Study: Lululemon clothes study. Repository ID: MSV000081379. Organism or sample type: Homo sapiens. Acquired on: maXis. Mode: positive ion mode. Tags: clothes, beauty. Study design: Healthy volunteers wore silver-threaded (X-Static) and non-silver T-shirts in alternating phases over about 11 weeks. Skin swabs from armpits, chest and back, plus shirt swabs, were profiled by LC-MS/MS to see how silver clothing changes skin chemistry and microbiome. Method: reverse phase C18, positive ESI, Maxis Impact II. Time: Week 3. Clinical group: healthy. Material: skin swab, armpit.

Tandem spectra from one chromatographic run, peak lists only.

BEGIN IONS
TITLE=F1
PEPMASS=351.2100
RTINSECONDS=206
129.0892 7
141.0960 7
177.0910 10
193.1194 9
203.1055 8
211.1299 17
225.0747 7
251.0824 10
293.1338 10
297.1884 9
333.1661 8
333.2071 8
349.1633 12
351.2144 100
END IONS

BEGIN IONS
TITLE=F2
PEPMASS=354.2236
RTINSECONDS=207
150.9957 11
162.0461 10
167.0684 17
184.0700 19
192.9338 11
193.1206 53
194.1286 16
195.1252 9
211.1334 57
212.1441 12
239.0927 10
325.1105 11
337.2165 11
354.2276 100
END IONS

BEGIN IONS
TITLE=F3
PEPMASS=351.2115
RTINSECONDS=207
109.0718 16
122.0704 13
175.1039 12
193.1245 24
211.1301 19
263.1523 12
277.1640 11
297.1729 11
327.1172 11
335.1476 13
335.1841 14
349.1678 19
349.1992 19
351.2144 100
END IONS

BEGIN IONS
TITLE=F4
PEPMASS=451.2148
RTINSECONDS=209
85.0653 27
111.0467 28
155.0639 25
173.0791 80
184.0699 35
217.1034 100
218.1082 37
233.0762 25
344.2054 28
422.7003 27
433.2164 41
433.2552 30
443.2147 25
449.2484 41
END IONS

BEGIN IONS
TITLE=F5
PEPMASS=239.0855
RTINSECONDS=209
95.0832 19
123.0646 16
123.1155 100
154.1218 14
158.1555 16
166.0890 16
167.0142 14
185.1161 18
194.0832 14
202.8670 15
220.1068 18
221.1629 15
222.1466 23
239.0885 87
END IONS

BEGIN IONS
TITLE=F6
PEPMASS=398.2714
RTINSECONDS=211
85.0672 5
103.0752 28
121.1042 4
129.0924 10
147.1019 20
148.1061 6
173.1181 11
177.1122 7
191.1258 5
225.1126 5
237.1095 5
381.2471 19
392.7437 4
398.2734 100
END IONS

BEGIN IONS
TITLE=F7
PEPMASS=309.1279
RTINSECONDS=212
99.0473 8
105.0722 11
110.0682 10
110.9768 10
121.0954 8
144.1043 9
162.0219 17
179.0462 13
189.1271 11
193.1662 11
210.1531 10
293.1963 11
299.6811 12
309.1310 100
END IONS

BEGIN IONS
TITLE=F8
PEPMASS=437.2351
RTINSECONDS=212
125.0944 48
155.0758 47
169.0149 48
173.0825 100
237.0830 51
239.0988 55
246.1181 52
259.1135 53
262.1356 49
265.1168 52
305.1564 71
309.2157 48
417.2201 49
435.2374 91
END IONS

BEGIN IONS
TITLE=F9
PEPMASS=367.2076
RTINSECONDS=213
97.0751 23
109.0674 25
155.1047 27
156.0734 21
183.1014 33
184.0730 44
195.0413 25
197.1328 25
206.1239 24
237.1101 26
251.1671 22
282.1053 25
365.1992 38
367.2113 100
END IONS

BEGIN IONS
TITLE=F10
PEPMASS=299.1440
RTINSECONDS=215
113.0631 11
129.0656 11
130.0445 21
135.1326 12
139.1085 11
148.0826 11
153.0873 12
173.0642 12
197.1187 12
221.0884 11
247.0744 12
291.1472 11
297.1262 12
299.1454 100
END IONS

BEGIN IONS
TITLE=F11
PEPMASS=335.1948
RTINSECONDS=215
105.0351 35
157.1575 37
162.0210 100
164.0239 30
167.0679 35
173.1219 32
175.0874 35
181.0800 33
194.0800 40
209.1404 36
211.0079 34
249.1478 31
299.1874 31
333.1298 56
END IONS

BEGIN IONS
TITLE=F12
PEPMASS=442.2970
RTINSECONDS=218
81.0601 79
125.0612 67
165.0592 67
169.0927 100
179.0479 81
183.1393 69
193.1110 81
193.1455 75
209.1125 75
247.1672 75
252.0366 98
320.1637 77
405.1904 92
423.2377 75
END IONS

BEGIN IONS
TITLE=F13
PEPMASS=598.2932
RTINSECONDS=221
133.0849 14
167.0690 12
169.0767 12
184.0724 100
185.0518 12
199.0866 11
225.1132 12
295.1506 11
319.2072 12
331.1160 15
332.2549 13
376.1799 12
543.3323 11
598.2983 44
END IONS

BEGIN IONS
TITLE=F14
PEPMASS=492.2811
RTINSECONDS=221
101.0671 16
167.1093 26
185.0789 19
267.1538 18
283.0729 18
313.2120 29
429.1692 19
449.2312 30
450.2436 18
450.4719 19
477.3503 17
484.6574 18
490.2468 24
492.2811 100
END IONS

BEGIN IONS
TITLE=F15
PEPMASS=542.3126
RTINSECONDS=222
125.0610 11
155.0690 20
173.0799 17
184.0692 15
217.1071 15
227.1320 13
261.1309 24
266.0872 11
297.0530 12
524.1711 13
525.2787 17
525.3331 12
539.3438 12
542.3175 100
END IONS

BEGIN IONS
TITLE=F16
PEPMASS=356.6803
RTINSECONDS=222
76.0215 12
104.1087 7
116.0170 9
144.0117 13
162.0214 27
177.1254 11
179.0476 56
180.0481 7
181.0464 8
184.0729 100
185.0758 11
239.1172 9
258.1081 6
285.1075 6
END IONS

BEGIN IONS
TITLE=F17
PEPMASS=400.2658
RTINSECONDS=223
91.0519 4
99.0815 7
109.0655 3
125.1278 4
145.0499 7
149.1331 4
163.1583 3
191.1811 4
193.1589 4
197.1551 9
221.1524 7
367.2104 4
383.1475 6
400.2675 100
END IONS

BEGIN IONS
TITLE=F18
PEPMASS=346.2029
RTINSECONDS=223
99.0850 31
104.0763 33
162.0226 37
170.1039 33
179.0540 34
183.1228 32
187.1112 44
243.1310 31
271.1888 32
272.1735 36
296.1885 34
300.1766 32
311.2207 100
346.2047 58
END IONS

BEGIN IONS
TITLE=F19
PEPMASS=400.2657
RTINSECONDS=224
85.0317 27
143.0493 12
143.1089 19
149.0999 17
197.1554 21
224.0924 14
295.2019 13
307.1454 13
331.1884 17
336.2050 14
344.1644 13
349.2045 19
363.2339 21
400.2703 100
END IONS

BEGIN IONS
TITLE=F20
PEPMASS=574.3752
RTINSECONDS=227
89.0637 10
91.0518 6
91.0841 8
103.0752 15
104.0802 6
129.0905 7
147.1015 16
185.0816 10
191.1240 6
241.1752 6
299.1095 34
300.1129 8
537.3328 7
574.3784 100
END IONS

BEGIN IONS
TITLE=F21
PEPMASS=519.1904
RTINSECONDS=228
175.1087 5
184.0749 9
185.9469 5
215.1009 5
240.0940 5
241.1037 11
279.1363 6
289.1564 6
351.1377 5
357.7024 5
476.2032 5
500.1903 6
501.2420 7
519.1923 100
END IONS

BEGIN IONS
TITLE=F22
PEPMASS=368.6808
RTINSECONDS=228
96.0907 23
104.0904 28
104.1073 66
109.1007 53
116.0134 32
145.0619 17
151.0443 25
162.0224 36
179.0475 27
184.0718 100
251.1671 20
259.1098 20
361.6606 20
367.1635 17
END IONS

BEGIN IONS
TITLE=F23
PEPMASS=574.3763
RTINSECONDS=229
97.1008 23
103.0765 48
125.0610 23
125.1011 26
127.0420 25
151.1155 28
161.9320 23
179.0464 39
184.0771 23
347.1826 35
359.2036 27
464.2971 26
519.1859 27
574.3752 100
END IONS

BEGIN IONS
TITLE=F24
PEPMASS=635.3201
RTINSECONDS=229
123.0470 12
137.0625 14
167.0838 14
184.0646 13
219.0859 12
233.1286 14
243.1715 12
305.1772 13
319.1023 15
333.2071 13
337.1630 20
351.2073 18
362.1650 13
635.3254 100
END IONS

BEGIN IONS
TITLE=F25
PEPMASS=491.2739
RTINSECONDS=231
92.0162 18
130.0496 26
133.0992 16
161.1326 20
178.0126 47
179.0481 25
179.1421 27
193.1250 15
195.0166 22
195.0438 100
197.1550 30
489.2463 24
489.2818 18
491.2715 36
END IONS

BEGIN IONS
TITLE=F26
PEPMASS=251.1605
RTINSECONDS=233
91.0539 8
109.0551 11
123.0846 6
151.9883 5
173.0752 7
175.0695 5
205.0942 6
206.1165 7
225.1614 8
232.0869 10
232.1354 6
235.0116 8
235.1345 18
251.1615 100
END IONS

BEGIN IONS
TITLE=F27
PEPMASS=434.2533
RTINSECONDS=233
111.0544 26
138.0208 30
143.0686 24
161.1272 28
175.0747 26
195.1390 35
197.1544 31
208.1227 26
233.0800 28
295.2240 38
304.1232 46
363.1017 24
416.2359 26
434.2540 100
END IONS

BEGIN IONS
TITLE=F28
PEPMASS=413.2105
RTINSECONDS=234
93.0715 17
125.0965 17
127.1137 15
182.0706 15
184.0795 16
211.0923 19
215.1128 15
217.1534 15
267.0722 18
273.1862 14
293.2210 16
398.4511 15
411.1696 17
413.2141 100
END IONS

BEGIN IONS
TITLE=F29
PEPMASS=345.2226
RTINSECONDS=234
88.0537 13
125.0609 11
163.1099 11
173.0934 11
173.1406 16
175.1484 13
227.1228 13
241.1414 11
281.2032 12
293.1967 11
306.1275 14
327.2258 13
328.2247 19
345.2246 100
END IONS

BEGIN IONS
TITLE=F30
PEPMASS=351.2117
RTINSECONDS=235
99.0770 14
117.0212 16
141.0912 19
157.0978 14
181.9336 16
189.0667 14
191.1040 14
258.1780 14
261.1657 15
273.1798 14
277.1040 15
335.1796 14
349.1988 33
351.2148 100
END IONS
